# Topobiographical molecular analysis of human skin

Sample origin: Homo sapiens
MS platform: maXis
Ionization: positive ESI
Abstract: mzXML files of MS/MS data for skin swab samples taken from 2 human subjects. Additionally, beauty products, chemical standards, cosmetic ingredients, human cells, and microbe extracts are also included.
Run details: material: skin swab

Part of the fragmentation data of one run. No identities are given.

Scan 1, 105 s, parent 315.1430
(149.059,100) / (105.033,50) / (150.060,12) / (295.202,11) / (216.123,11) / (307.161,11) / (268.115,10) / (315.139,9) / (254.140,9) / (203.048,8)

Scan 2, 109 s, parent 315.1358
(149.060,100) / (105.033,35) / (150.063,12) / (196.874,8) / (109.082,7) / (313.127,7) / (151.068,6) / (124.994,6) / (202.889,6) / (211.064,6)

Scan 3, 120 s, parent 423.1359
(291.087,100) / (139.038,49) / (123.043,23) / (165.053,21) / (292.093,14) / (293.099,9) / (357.216,8) / (223.092,8) / (331.215,7) / (151.037,6)

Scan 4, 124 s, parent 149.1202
(105.033,100) / (123.086,42) / (147.041,34) / (118.044,23) / (140.027,20) / (128.910,19) / (117.094,17) / (123.114,17) / (105.064,16) / (108.079,16)

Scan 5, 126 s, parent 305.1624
(137.060,100) / (122.036,45) / (270.167,28) / (145.124,20) / (286.275,18) / (131.070,17) / (229.070,17) / (265.018,17) / (288.156,17) / (303.191,17)

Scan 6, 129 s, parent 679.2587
(365.134,100) / (337.106,50) / (366.139,22) / (253.073,7) / (223.037,7) / (438.167,7) / (563.272,7) / (199.101,7) / (213.088,7) / (338.106,7)

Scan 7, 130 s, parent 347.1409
(185.080,100) / (125.061,37) / (186.083,24) / (95.012,22) / (153.054,22) / (110.036,16) / (139.039,14) / (170.058,14) / (328.211,11) / (222.097,10)

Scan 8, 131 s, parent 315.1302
(149.060,100) / (105.033,35) / (150.065,26) / (209.083,9) / (197.080,9) / (263.092,8) / (139.073,7) / (194.055,7) / (126.065,6) / (151.062,6)

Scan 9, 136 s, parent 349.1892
(349.184,100) / (125.060,13) / (186.086,12) / (185.082,11) / (211.076,10) / (311.090,9) / (90.948,8) / (251.122,8) / (110.074,7) / (135.042,7)

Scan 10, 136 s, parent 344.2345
(163.075,100) / (327.202,53) / (133.085,24) / (105.032,19) / (177.114,15) / (221.145,10) / (181.050,9) / (187.106,8) / (195.125,8) / (283.171,7)

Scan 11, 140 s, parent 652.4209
(337.105,100) / (338.110,17) / (636.374,12) / (365.135,12) / (635.378,12) / (466.663,8) / (309.164,8) / (441.148,8) / (528.104,8) / (239.114,7)

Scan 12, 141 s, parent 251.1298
(231.054,100) / (249.113,94) / (211.006,65) / (212.920,56) / (179.108,54) / (203.102,54) / (115.076,52) / (135.116,52) / (208.131,52) / (143.105,50)

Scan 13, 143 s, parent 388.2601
(371.227,100) / (207.139,46) / (177.111,36) / (372.230,19) / (133.085,19) / (388.258,17) / (165.129,16) / (149.024,16) / (249.170,12) / (154.094,10)

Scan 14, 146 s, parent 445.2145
(265.144,100) / (247.130,34) / (266.145,29) / (181.066,9) / (181.048,9) / (95.053,8) / (226.091,8) / (119.079,8) / (232.086,7) / (143.083,7)

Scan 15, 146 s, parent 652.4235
(337.103,100) / (338.106,46) / (635.384,19) / (157.065,11) / (365.141,9) / (232.010,9) / (196.108,8) / (141.029,8) / (203.037,8) / (267.156,8)

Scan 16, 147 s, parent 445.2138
(265.143,100) / (247.134,19) / (266.146,11) / (229.120,9) / (235.094,7) / (143.087,7) / (105.070,6) / (187.112,5) / (153.089,5) / (172.090,4)

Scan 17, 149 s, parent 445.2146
(265.143,100) / (266.147,21) / (247.133,14) / (217.124,6) / (211.110,6) / (105.071,4) / (229.125,4) / (235.132,4) / (196.085,3) / (267.153,3)

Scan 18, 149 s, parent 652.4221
(337.105,100) / (652.414,35) / (133.087,20) / (338.109,16) / (339.115,14) / (467.178,13) / (636.387,13) / (635.383,10) / (650.646,9) / (186.128,8)

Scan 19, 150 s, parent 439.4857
(437.235,100) / (434.977,10) / (129.101,10) / (365.200,9) / (130.976,7) / (298.123,7) / (430.984,7) / (306.924,6) / (348.054,6) / (308.200,6)

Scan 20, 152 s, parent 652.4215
(337.104,100) / (635.385,22) / (636.392,14) / (338.107,14) / (339.104,9) / (365.135,8) / (540.887,8) / (562.046,8) / (308.144,8) / (574.626,8)

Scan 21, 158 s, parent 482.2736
(267.163,100) / (181.051,86) / (207.098,84) / (480.333,67) / (123.043,63) / (249.085,63) / (290.046,63) / (370.658,58) / (116.068,56) / (141.071,56)

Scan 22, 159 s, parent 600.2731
(249.111,100) / (267.121,83) / (250.117,30) / (159.081,24) / (205.082,19) / (167.067,17) / (261.110,15) / (268.117,15) / (251.125,13) / (219.103,12)

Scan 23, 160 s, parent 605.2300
(365.136,100) / (591.356,92) / (602.209,55) / (265.141,41) / (592.356,37) / (249.110,35) / (267.157,33) / (221.135,29) / (250.110,28) / (177.112,27)

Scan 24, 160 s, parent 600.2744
(249.112,100) / (267.122,43) / (250.119,21) / (251.126,14) / (159.079,13) / (204.073,12) / (187.075,10) / (365.139,9) / (234.086,7) / (131.085,7)

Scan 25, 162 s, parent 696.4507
(679.414,100) / (221.140,46) / (680.412,40) / (309.187,37) / (381.196,37) / (133.088,35) / (681.411,33) / (353.132,32) / (265.167,30) / (351.173,29)

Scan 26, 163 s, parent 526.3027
(181.049,100) / (267.157,48) / (219.102,43) / (343.102,42) / (313.094,40) / (295.130,34) / (144.062,31) / (301.107,31) / (151.039,30) / (283.158,30)

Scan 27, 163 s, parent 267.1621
(265.143,100) / (205.085,72) / (265.107,57) / (249.113,39) / (251.129,32) / (250.156,31) / (173.061,30) / (141.089,29) / (191.067,29) / (203.072,26)

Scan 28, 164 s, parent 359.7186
(163.075,100) / (351.199,29) / (105.033,22) / (351.701,17) / (343.155,15) / (344.155,13) / (340.206,13) / (348.720,11) / (349.223,11) / (343.210,10)

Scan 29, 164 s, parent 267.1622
(265.142,100) / (250.153,52) / (102.047,49) / (173.062,47) / (265.098,45) / (249.112,44) / (149.027,34) / (117.070,33) / (106.067,30) / (108.961,30)

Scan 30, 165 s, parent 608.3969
(267.153,100) / (591.362,78) / (365.137,60) / (592.357,39) / (327.207,25) / (337.101,25) / (605.213,20) / (369.229,18) / (575.145,18) / (529.151,17)

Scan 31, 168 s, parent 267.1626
(265.139,100) / (190.067,39) / (122.057,29) / (206.079,29) / (106.048,28) / (115.053,27) / (209.162,27) / (251.043,27) / (97.064,25) / (116.063,25)

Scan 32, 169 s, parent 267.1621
(265.140,100) / (249.114,100) / (205.084,25) / (206.096,24) / (99.047,23) / (191.099,19) / (217.088,17) / (251.124,17) / (237.107,16) / (265.101,15)

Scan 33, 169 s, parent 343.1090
(181.049,100) / (163.075,51) / (325.093,30) / (105.034,27) / (133.080,13) / (127.037,13) / (106.037,10) / (183.060,9) / (199.057,9) / (341.156,8)

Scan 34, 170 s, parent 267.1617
(249.113,100) / (187.076,23) / (250.115,21) / (115.050,15) / (265.143,15) / (131.088,14) / (129.069,13) / (173.095,12) / (265.103,12) / (204.077,11)

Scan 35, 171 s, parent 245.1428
(245.139,100) / (125.097,67) / (171.100,40) / (219.090,33) / (189.111,29) / (227.127,18) / (212.137,15) / (187.095,12) / (124.920,11) / (193.131,11)

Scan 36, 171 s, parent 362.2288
(163.076,100) / (105.033,44) / (177.111,34) / (351.198,27) / (318.696,25) / (155.100,24) / (133.088,23) / (221.138,17) / (144.079,16) / (250.083,16)

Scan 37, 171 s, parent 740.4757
(723.433,100) / (724.433,33) / (221.140,30) / (450.210,26) / (253.095,25) / (585.630,25) / (642.279,25) / (413.167,22) / (694.054,22) / (309.190,21)

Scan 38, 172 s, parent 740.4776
(723.437,100) / (724.442,35) / (133.082,24) / (441.282,21) / (558.183,19) / (383.148,18) / (397.219,18) / (657.352,18) / (673.786,18) / (205.087,17)

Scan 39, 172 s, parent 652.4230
(337.104,100) / (635.382,92) / (338.111,29) / (133.085,29) / (636.386,28) / (637.390,27) / (181.049,18) / (309.169,18) / (159.105,16) / (194.119,15)

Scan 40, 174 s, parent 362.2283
(163.075,100) / (105.033,54) / (327.162,29) / (351.202,28) / (137.058,21) / (351.696,21) / (199.127,20) / (177.112,20) / (155.098,18) / (295.137,13)

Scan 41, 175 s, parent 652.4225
(337.105,100) / (635.384,90) / (636.387,46) / (338.107,36) / (181.048,32) / (133.087,28) / (307.156,18) / (175.091,17) / (397.252,16) / (637.389,16)

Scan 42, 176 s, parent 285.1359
(285.132,100) / (261.039,15) / (147.077,11) / (244.026,11) / (243.030,9) / (130.054,8) / (269.115,8) / (125.063,7) / (207.214,7) / (252.852,7)

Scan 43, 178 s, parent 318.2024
(177.113,100) / (133.086,78) / (221.138,74) / (155.099,67) / (199.124,39) / (167.032,39) / (146.094,31) / (283.151,27) / (265.164,26) / (243.152,24)

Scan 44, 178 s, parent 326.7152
(318.196,100) / (133.085,59) / (318.697,26) / (210.115,25) / (221.137,24) / (188.102,22) / (177.112,20) / (267.268,17) / (319.205,15) / (285.281,14)

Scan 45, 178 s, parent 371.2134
(133.100,100) / (191.145,54) / (137.095,51) / (209.154,32) / (149.132,24) / (193.160,23) / (192.146,21) / (348.674,17) / (369.188,16) / (177.111,16)

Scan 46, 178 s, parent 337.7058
(329.186,100) / (318.196,28) / (329.687,25) / (133.087,22) / (144.074,12) / (177.111,11) / (318.700,11) / (210.113,10) / (254.144,9) / (199.127,8)

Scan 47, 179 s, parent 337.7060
(329.186,100) / (177.115,86) / (155.098,67) / (133.084,55) / (232.131,55) / (254.141,49) / (335.186,49) / (318.198,46) / (221.140,45) / (251.078,40)

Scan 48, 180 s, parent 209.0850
(177.054,100) / (191.069,27) / (149.060,23) / (107.051,14) / (145.028,14) / (121.065,13) / (118.041,11) / (103.053,10) / (181.083,10) / (147.045,9)

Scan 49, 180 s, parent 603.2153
(227.055,100) / (415.163,90) / (331.115,65) / (245.073,63) / (601.318,63) / (265.104,60) / (365.131,57) / (600.309,47) / (601.240,46) / (174.069,44)

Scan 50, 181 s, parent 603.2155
(415.164,100) / (227.059,37) / (416.172,30) / (209.048,23) / (245.071,22) / (263.080,21) / (246.072,13) / (159.092,11) / (215.054,11) / (391.152,11)

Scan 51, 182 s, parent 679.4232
(365.134,100) / (177.113,46) / (133.087,44) / (221.138,41) / (337.103,28) / (307.155,23) / (366.138,21) / (309.191,19) / (222.139,16) / (265.167,16)

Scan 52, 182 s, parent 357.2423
(351.199,100) / (340.209,51) / (163.075,46) / (351.703,41) / (348.722,36) / (340.708,23) / (177.115,19) / (133.086,19) / (105.035,18) / (349.216,16)

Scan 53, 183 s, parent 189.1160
(125.097,100) / (171.100,80) / (189.113,55) / (97.101,38) / (126.099,17) / (107.085,16) / (135.079,14) / (129.077,11) / (111.082,10) / (147.080,10)

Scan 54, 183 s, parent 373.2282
(211.169,100) / (193.158,47) / (175.147,41) / (109.101,30) / (135.117,27) / (133.087,26) / (212.175,23) / (109.066,18) / (144.079,17) / (137.096,15)

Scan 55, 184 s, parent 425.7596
(417.240,100) / (414.761,38) / (415.260,28) / (417.741,26) / (415.763,16) / (406.247,13) / (133.085,11) / (406.752,10) / (423.268,9) / (423.203,8)

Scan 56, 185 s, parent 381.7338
(373.212,100) / (362.223,34) / (373.711,25) / (370.732,23) / (362.726,22) / (133.086,21) / (210.118,19) / (371.235,18) / (374.218,12) / (277.092,11)

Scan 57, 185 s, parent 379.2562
(373.213,100) / (362.222,58) / (370.736,41) / (373.716,30) / (362.724,19) / (371.235,18) / (221.138,15) / (133.086,12) / (210.114,8) / (232.131,8)

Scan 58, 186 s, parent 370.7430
(362.222,100) / (362.724,36) / (133.086,30) / (221.137,22) / (177.112,17) / (243.152,16) / (188.102,12) / (265.164,11) / (199.125,9) / (363.220,9)

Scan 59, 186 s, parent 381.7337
(373.212,100) / (373.716,45) / (362.223,39) / (370.734,35) / (133.086,21) / (362.724,17) / (371.235,16) / (177.113,13) / (254.142,13) / (210.115,10)

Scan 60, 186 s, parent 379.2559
(373.213,100) / (370.736,68) / (362.221,65) / (362.725,32) / (373.717,26) / (371.236,20) / (133.086,18) / (221.137,15) / (232.129,14) / (177.112,13)
